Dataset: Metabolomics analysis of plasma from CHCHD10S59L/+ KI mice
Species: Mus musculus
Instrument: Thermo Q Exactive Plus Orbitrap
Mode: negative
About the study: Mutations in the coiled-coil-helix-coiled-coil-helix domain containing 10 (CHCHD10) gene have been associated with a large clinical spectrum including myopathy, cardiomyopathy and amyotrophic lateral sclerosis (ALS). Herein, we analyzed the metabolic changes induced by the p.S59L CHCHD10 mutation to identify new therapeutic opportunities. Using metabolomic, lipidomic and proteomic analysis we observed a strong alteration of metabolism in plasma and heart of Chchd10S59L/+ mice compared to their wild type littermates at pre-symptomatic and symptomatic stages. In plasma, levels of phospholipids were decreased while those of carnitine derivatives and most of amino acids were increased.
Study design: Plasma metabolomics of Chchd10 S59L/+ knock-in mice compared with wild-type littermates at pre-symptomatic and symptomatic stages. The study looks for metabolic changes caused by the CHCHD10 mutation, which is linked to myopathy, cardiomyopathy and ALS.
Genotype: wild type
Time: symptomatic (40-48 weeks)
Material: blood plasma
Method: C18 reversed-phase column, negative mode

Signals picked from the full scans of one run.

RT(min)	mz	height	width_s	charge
0.77	733.363	9.7e5	5	2
0.77	801.350	8.3e5	5	2
0.77	772.795	7.9e5	4	-
0.77	790.815	4.7e5	3	1
0.77	638.866	4.4e5	3	-
0.77	783.330	4.3e5	3	2
0.77	722.828	4.3e5	2	-
0.77	827.857	3.0e5	6	-
0.77	130.957	2.2e5	6	-
0.77	798.803	2.1e5	2	-
0.77	859.306	2.0e5	2	-
0.77	348.896	1.2e6	4	-
0.77	741.349	8.2e5	3	-
0.77	704.808	7.9e5	3	-
0.77	636.820	7.4e5	3	-
0.77	640.912	5.8e5	7	-
0.77	84.989	3.9e5	6	-
0.77	673.361	3.2e5	3	-
0.77	523.919	2.2e5	3	-
0.78	196.946	1.1e6	3	-
0.78	97.011	9.1e5	8	-
0.78	334.920	9.0e5	4	-
0.78	164.998	6.1e5	7	-
0.78	707.356	4.9e5	6	-
0.78	715.343	2.6e5	5	2
0.78	145.097	2.1e5	2	-
0.78	173.104	6.5e5	2	-
0.78	241.092	6.0e5	2	-
0.78	266.933	4.7e5	4	-
0.78	513.042	2.4e5	2	-
0.78	638.819	2.0e5	6	-
0.79	511.960	5.8e5	2	-
0.79	579.948	5.4e5	2	-
0.79	222.049	4.0e5	3	-
0.79	377.067	3.0e5	2	-
0.79	685.913	2.4e5	2	-
0.79	595.922	2.3e5	2	-
0.79	581.030	2.2e5	1	-
0.79	445.055	2.1e5	2	-
0.79	549.938	2.0e5	1	-
